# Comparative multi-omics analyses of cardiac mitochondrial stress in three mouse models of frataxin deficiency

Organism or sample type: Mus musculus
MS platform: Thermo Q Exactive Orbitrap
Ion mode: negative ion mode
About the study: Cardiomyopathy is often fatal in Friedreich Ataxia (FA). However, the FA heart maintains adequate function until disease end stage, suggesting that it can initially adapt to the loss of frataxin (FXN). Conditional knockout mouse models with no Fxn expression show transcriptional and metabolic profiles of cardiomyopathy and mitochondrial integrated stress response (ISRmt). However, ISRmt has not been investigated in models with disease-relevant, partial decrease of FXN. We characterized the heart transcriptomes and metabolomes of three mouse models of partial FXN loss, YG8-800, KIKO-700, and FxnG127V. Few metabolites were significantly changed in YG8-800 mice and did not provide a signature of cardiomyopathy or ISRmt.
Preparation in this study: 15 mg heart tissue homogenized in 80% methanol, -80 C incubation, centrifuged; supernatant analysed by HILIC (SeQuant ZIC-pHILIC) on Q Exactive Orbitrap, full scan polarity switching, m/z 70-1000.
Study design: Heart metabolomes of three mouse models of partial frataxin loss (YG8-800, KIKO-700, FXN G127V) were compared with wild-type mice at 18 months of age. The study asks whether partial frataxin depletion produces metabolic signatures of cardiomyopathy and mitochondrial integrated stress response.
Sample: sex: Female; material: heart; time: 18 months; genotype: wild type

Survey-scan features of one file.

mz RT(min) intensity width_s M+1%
332.073 5.84 1.9e4 14 -
112.048 5.84 1.7e4 13 -
268.140 5.86 3.7e4 15 -
146.028 5.86 2.6e4 13 -
441.018 5.86 1.7e4 8 -
208.119 5.88 3.2e4 14 -
170.833 5.88 2.2e4 31 -
152.012 5.88 1.7e4 35 -
177.967 5.88 1.6e4 14 -
365.031 5.90 2.5e4 35 -
103.004 5.90 1.7e4 51 -
141.011 5.90 1.6e4 49 -
174.019 5.90 1.6e4 38 -
178.978 5.93 2.1e4 27 -
226.049 5.93 1.7e4 9 -
126.970 5.93 1.6e4 8 -
190.072 5.97 5.3e4 15 -
130.042 5.97 4.6e4 10 -
184.038 5.97 2.5e4 21 -
166.994 5.97 1.5e4 22 -
125.900 6.01 2.7e4 14 -
149.946 6.01 2.5e4 106 -
175.025 6.01 1.6e4 18 -
125.061 6.01 1.5e4 15 -
108.974 6.01 1.5e4 32 -
112.987 6.03 3.8e4 14 -
216.124 6.03 2.0e4 11 -
172.134 6.03 2.0e4 9 -
201.077 6.03 1.9e4 74 -
185.057 6.03 1.9e4 66 -
130.060 6.03 1.7e4 34 -
144.038 6.03 1.7e4 11 -
202.108 6.03 1.5e4 6 -
264.145 6.05 2.7e4 16 -
120.066 6.05 2.5e4 21 -
144.103 6.05 2.4e4 13 -
276.145 6.05 2.3e4 9 -
383.024 6.05 2.0e4 14 -
200.056 6.07 6.8e4 21 -
243.052 6.07 4.0e4 14 -
328.040 6.07 3.8e4 18 -
429.050 6.07 2.7e4 44 -
158.118 6.07 2.7e4 13 -
407.055 6.07 2.2e4 14 -
410.043 6.07 1.7e4 8 -
131.054 6.07 1.4e4 15 -
219.014 6.10 4.1e4 109 -
139.023 6.10 2.1e4 107 -
341.039 6.10 2.0e4 13 -
357.055 6.10 1.9e4 11 -
197.045 6.10 1.8e4 32 -
148.023 6.10 1.6e4 33 -
209.057 6.10 1.5e4 28 -
133.992 6.12 1.2e5 15 -
487.131 6.12 7.1e4 14 27
301.021 6.12 6.0e4 19 -
407.068 6.12 5.4e4 18 -
244.059 6.12 4.3e4 15 -
483.055 6.12 3.5e4 19 -
360.998 6.12 2.3e4 15 -
144.045 6.12 2.1e4 139 -
191.046 6.12 2.0e4 106 -
172.025 6.12 1.7e4 31 -
196.025 6.12 1.7e4 39 -
591.116 6.12 1.7e4 8 -
423.032 6.12 1.6e4 13 -
100.012 6.12 1.6e4 14 -
206.046 6.12 1.6e4 35 -
141.067 6.12 1.5e4 16 -
289.068 6.14 1.6e5 15 11
180.033 6.14 6.8e4 14 -
401.051 6.14 4.8e4 15 -
385.074 6.14 3.2e4 16 -
147.066 6.14 2.8e4 34 -
378.061 6.14 2.7e4 13 -
347.047 6.14 2.6e4 14 -
424.103 6.14 1.9e4 5 -
311.049 6.14 1.9e4 11 -
505.036 6.14 1.7e4 13 -
125.044 6.14 1.6e4 23 -
128.018 6.14 1.5e4 29 -
130.042 6.16 4.6e4 19 -
299.161 6.16 3.3e4 15 -
341.084 6.16 2.2e4 14 -
280.036 6.16 2.2e4 13 -
509.113 6.16 2.1e4 10 -
283.040 6.16 1.8e4 9 -
228.051 6.16 1.7e4 10 -
121.040 6.18 2.8e4 99 -
193.050 6.18 1.5e4 21 -
110.001 6.20 3.4e4 122 -
178.978 6.20 1.5e4 14 -
302.045 6.22 7.5e4 10 -
273.145 6.22 5.7e4 14 -
171.030 6.22 2.1e4 135 -
145.025 6.22 1.8e4 40 -
119.039 6.22 1.6e4 19 -
113.027 6.22 1.6e4 23 -
148.906 6.24 8.4e4 33 -
195.087 6.24 5.8e4 16 -
177.023 6.24 2.1e4 10 -
157.033 6.24 1.6e4 13 -
212.002 6.26 1.2e5 19 -
213.124 6.26 1.2e5 15 -
150.001 6.26 8.6e4 150 -
138.056 6.26 5.3e4 24 -
168.066 6.26 3.9e4 20 -
245.077 6.26 2.7e4 14 -
177.048 6.26 2.4e4 71 -
265.114 6.26 2.1e4 8 -
97.041 6.26 1.5e4 8 -
263.117 6.28 4.7e4 14 -
172.025 6.28 1.9e4 58 -
308.073 6.28 1.6e4 8 -
204.000 6.28 1.6e4 10 -
379.101 6.30 5.7e4 9 -
202.018 6.30 2.0e4 32 -
202.029 6.30 1.4e4 10 -
135.025 6.32 3.0e4 6 -
167.021 6.32 2.2e4 9 -
365.031 6.32 1.7e4 13 -
125.047 6.32 1.7e4 9 -
232.046 6.32 1.4e4 22 -
109.009 6.35 1.6e4 19 -
202.108 6.37 7.3e4 13 -
211.036 6.37 2.3e4 151 -
194.049 6.39 6.4e4 14 -
137.010 6.39 2.1e4 109 -
293.020 6.41 1.2e5 15 -
171.008 6.41 1.1e5 14 -
375.023 6.41 9.0e4 17 -
375.054 6.41 5.2e4 13 -
359.046 6.41 4.9e4 18 -
173.005 6.41 4.0e4 11 -
451.041 6.41 3.1e4 11 -
157.013 6.41 2.5e4 25 -
268.976 6.41 2.2e4 11 -
381.028 6.41 1.8e4 15 -
148.023 6.41 1.6e4 24 -
157.901 6.43 1.0e5 9 -
136.028 6.43 8.9e4 15 -
274.993 6.43 4.0e4 18 -
277.043 6.43 4.0e4 16 -
250.948 6.43 1.9e4 11 -
117.075 6.43 1.7e4 56 -
533.043 6.43 1.6e4 8 -
136.891 6.45 1.2e5 27 -
178.880 6.45 6.8e4 23 -
180.879 6.45 2.7e4 24 -
369.038 6.45 2.5e4 8 -
350.979 6.45 2.4e4 15 -
232.999 6.45 2.1e4 15 -
183.006 6.45 2.0e4 18 -
296.975 6.45 1.8e4 10 -
211.134 6.45 1.7e4 70 -
190.072 6.47 8.7e4 13 -
194.987 6.47 5.7e4 16 -
321.019 6.47 4.1e4 18 -
217.021 6.47 3.5e4 13 -
203.019 6.47 2.1e4 10 -
174.019 6.47 1.8e4 33 -
175.025 6.47 1.6e4 14 -
166.026 6.47 1.6e4 10 -
205.025 6.47 1.5e4 27 -
302.066 6.49 8.5e4 23 -
98.967 6.49 7.2e4 26 -
329.085 6.49 6.3e4 6 -
130.042 6.49 4.5e4 19 -
397.005 6.49 3.0e4 17 -
304.063 6.49 2.8e4 19 -
123.045 6.49 2.2e4 156 -
155.874 6.49 2.0e4 9 -
152.012 6.49 1.8e4 32 -
152.071 6.49 1.8e4 18 -
137.967 6.49 1.7e4 37 -
141.092 6.49 1.6e4 23 -
151.008 6.49 1.6e4 39 -
126.970 6.49 1.4e4 19 -
299.037 6.51 1.3e5 18 -
457.027 6.51 2.0e4 9 -
451.009 6.51 1.7e4 9 -
109.001 6.54 3.8e4 34 -
237.008 6.54 2.0e4 26 -
137.892 6.54 1.6e4 17 -
135.895 6.56 4.5e4 27 -
286.070 6.56 2.2e4 29 -
359.015 6.58 4.7e4 23 -
210.054 6.58 3.0e4 17 -
164.994 6.58 2.5e4 100 -
286.104 6.58 1.7e4 6 -
73.971 6.58 1.5e4 10 -
110.044 6.58 1.4e4 20 -
204.034 6.60 3.8e4 15 -
256.996 6.60 3.4e4 22 -
463.012 6.60 2.8e4 18 -
226.083 6.60 2.7e4 13 -
92.928 6.60 1.9e4 24 -
447.034 6.60 1.5e4 9 -
83.014 6.60 1.4e4 14 -
204.066 6.62 3.7e4 14 -
274.962 6.62 3.6e4 20 -
338.998 6.62 2.2e4 15 -
323.146 6.62 2.1e4 14 -
283.028 6.64 1.0e5 22 13
99.006 6.64 9.0e4 92 -
374.992 6.64 5.6e4 27 -
181.009 6.64 5.0e4 27 -
118.969 6.64 4.2e4 27 -
365.031 6.64 4.1e4 12 -
441.017 6.64 3.2e4 14 -
456.995 6.64 3.1e4 17 -
305.023 6.64 3.0e4 22 -
246.981 6.64 2.5e4 20 -
174.077 6.64 2.4e4 27 -
258.984 6.64 2.0e4 10 -
284.990 6.64 1.7e4 22 -
118.059 6.64 1.7e4 28 -
178.978 6.64 1.6e4 32 -
381.009 6.66 6.9e4 22 -
143.991 6.66 6.1e4 37 -
252.109 6.66 5.2e4 13 -
231.045 6.66 3.1e4 13 -
177.092 6.66 2.0e4 38 -
356.964 6.66 1.9e4 12 -
277.144 6.66 1.6e4 23 -
215.994 6.66 1.5e4 12 -
228.064 6.69 4.6e4 18 -
346.055 6.69 1.7e4 26 -
192.103 6.69 1.5e4 29 -
229.048 6.71 9.1e4 17 -
239.077 6.71 5.8e4 24 -
132.982 6.71 4.1e4 79 -
162.023 6.71 3.3e4 15 -
172.830 6.73 2.2e4 18 -
119.039 6.73 1.6e4 34 -
193.072 6.75 9.7e4 15 -
219.977 6.75 4.8e4 26 -
404.063 6.75 4.0e4 11 -
272.125 6.75 2.6e4 12 -
125.900 6.75 2.5e4 15 -
301.981 6.75 2.2e4 15 -
306.083 6.77 4.0e4 13 -
164.064 6.77 3.3e4 8 -
388.086 6.77 2.2e4 10 -
486.066 6.77 1.9e4 9 -
246.075 6.79 9.1e4 15 -
322.061 6.79 7.2e4 11 -
170.833 6.79 4.2e4 20 -
168.836 6.79 2.9e4 26 -
222.030 6.79 2.6e4 11 -
204.000 6.79 1.8e4 15 -
103.004 6.81 5.0e4 19 -
104.043 6.81 4.0e4 20 -
177.048 6.81 2.4e4 59 -
213.067 6.81 2.1e4 31 -
106.041 6.81 1.9e4 98 -
112.012 6.81 1.6e4 24 -
254.015 6.83 1.6e5 15 -
147.045 6.83 1.1e5 15 -
269.026 6.83 2.0e4 18 -
249.049 6.86 5.6e4 13 -
142.998 6.86 4.8e4 13 -
242.007 6.86 3.2e4 27 -
164.066 6.86 2.2e4 6 -
101.981 6.86 1.8e4 14 -
160.025 6.86 1.8e4 19 -
185.057 6.86 1.7e4 24 -
152.071 6.86 1.5e4 11 -
209.057 6.86 1.5e4 10 -
83.014 6.86 1.5e4 8 -
183.077 6.88 2.4e4 28 -
228.000 6.88 1.8e4 9 -
128.040 6.88 1.4e4 15 -
302.136 6.90 2.4e4 12 -
186.041 6.90 2.0e4 41 -
138.003 6.90 2.0e4 25 -
222.077 6.90 1.6e4 6 -
146.046 6.92 1.0e5 28 -
163.018 6.92 8.3e4 15 -
201.088 6.92 5.5e4 14 -
130.042 6.92 5.3e4 23 -
109.000 6.92 3.3e4 89 -
125.900 6.92 2.9e4 22 -
130.080 6.92 2.7e4 11 -
109.001 6.92 2.6e4 16 -
136.007 6.92 2.4e4 15 -
138.031 6.94 5.5e4 162 -
185.155 6.94 2.2e4 92 -
195.041 6.94 2.2e4 100 -
128.040 6.94 1.7e4 19 -
502.121 6.94 1.5e4 9 -
112.990 6.94 1.4e4 18 -
338.088 6.96 7.3e4 7 -
202.018 6.96 2.9e4 19 -
154.037 6.96 2.4e4 19 -
132.038 6.96 2.0e4 89 -
119.039 6.96 1.9e4 27 -
186.077 6.96 1.6e4 6 -
320.087 6.96 1.6e4 11 -
169.098 6.98 1.0e5 14 -
130.082 6.98 5.8e4 10 -
137.986 6.98 5.4e4 20 -
194.046 6.98 2.4e4 115 -
242.071 6.98 2.3e4 7 -
284.111 6.98 2.2e4 12 -
125.044 6.98 1.8e4 36 -
232.046 6.98 1.7e4 16 -
429.050 6.98 1.6e4 40 -
113.027 6.98 1.5e4 14 -
218.140 7.00 1.4e5 14 -
344.132 7.00 7.1e4 16 -
668.360 7.00 5.4e4 9 -
420.119 7.00 4.2e4 19 -
188.093 7.00 4.2e4 12 -
465.245 7.00 4.1e4 9 -
670.340 7.00 3.1e4 9 -
134.074 7.00 3.0e4 12 -
547.248 7.00 2.8e4 10 -
333.203 7.00 2.3e4 5 -
88.012 7.00 2.2e4 26 -
154.062 7.00 2.0e4 26 -
175.061 7.00 1.8e4 31 -
404.141 7.00 1.8e4 11 -
273.182 7.00 1.8e4 7 -
293.176 7.00 1.6e4 12 -
269.212 7.00 1.6e4 54 -
211.134 7.00 1.5e4 9 -
212.090 7.02 1.1e5 12 -
213.124 7.02 1.0e5 12 -
325.107 7.02 9.8e4 12 -
288.076 7.02 7.0e4 12 -
304.104 7.02 4.4e4 7 -
144.103 7.02 4.2e4 12 -
199.049 7.02 3.2e4 12 -
187.061 7.02 3.0e4 17 -
208.029 7.02 2.6e4 14 -
116.043 7.02 2.5e4 117 -
248.114 7.02 2.3e4 9 -
168.041 7.02 2.3e4 152 -
178.064 7.02 2.1e4 5 -
94.981 7.02 2.0e4 19 -
163.072 7.02 2.0e4 10 -
188.020 7.02 1.9e4 10 -
360.097 7.02 1.9e4 12 -
147.946 7.02 1.9e4 31 -
168.033 7.02 1.6e4 10 -
110.044 7.02 1.6e4 19 -
125.061 7.02 1.4e4 9 -
160.061 7.04 7.3e4 12 -
110.976 7.04 5.7e4 17 -
237.124 7.04 5.3e4 24 -
272.099 7.04 3.8e4 14 -
209.989 7.04 2.7e4 47 -
145.062 7.04 2.5e4 25 -
257.090 7.04 2.2e4 12 -
183.066 7.04 2.1e4 29 -
185.045 7.04 1.9e4 34 -
141.011 7.04 1.9e4 42 -
238.085 7.04 1.8e4 7 -
175.025 7.04 1.8e4 34 -
226.012 7.06 1.0e5 19 -
114.030 7.06 3.0e4 131 -
121.041 7.06 2.7e4 42 -
151.007 7.06 2.3e4 15 -
204.030 7.06 2.2e4 85 -
136.015 7.06 2.2e4 150 -
132.868 7.06 1.7e4 9 -
156.005 7.08 1.8e5 180 -
210.983 7.08 1.2e5 49 -
130.042 7.08 5.7e4 7 -
239.140 7.08 2.7e4 34 -
201.077 7.08 1.8e4 17 -
143.054 7.08 1.6e4 81 -
140.072 7.08 1.6e4 39 -
128.030 7.08 1.5e4 64 -
216.992 7.08 1.5e4 9 -
165.055 7.10 2.2e4 146 -
169.025 7.10 2.2e4 109 -
462.191 7.10 2.1e4 10 -
228.000 7.10 2.0e4 10 -
135.056 7.10 1.6e4 38 -
470.189 7.12 1.1e5 9 -
552.192 7.12 4.4e4 7 -
162.056 7.12 2.1e4 141 -
506.166 7.12 2.1e4 5 -
218.999 7.12 1.9e4 35 -
131.054 7.12 1.5e4 9 -
307.105 7.15 2.3e4 7 -
107.025 7.15 1.7e4 6 -
144.981 7.17 2.2e4 55 -
185.154 7.17 1.8e4 17 -
209.057 7.17 1.7e4 10 -
119.025 7.19 2.4e4 79 -
194.988 7.19 2.0e4 29 -
76.012 7.19 1.8e4 55 -
235.046 7.19 1.6e4 14 -
100.012 7.19 1.5e4 16 -
207.077 7.19 1.4e4 9 -
176.093 7.21 1.7e5 14 -
384.152 7.21 3.1e4 10 -
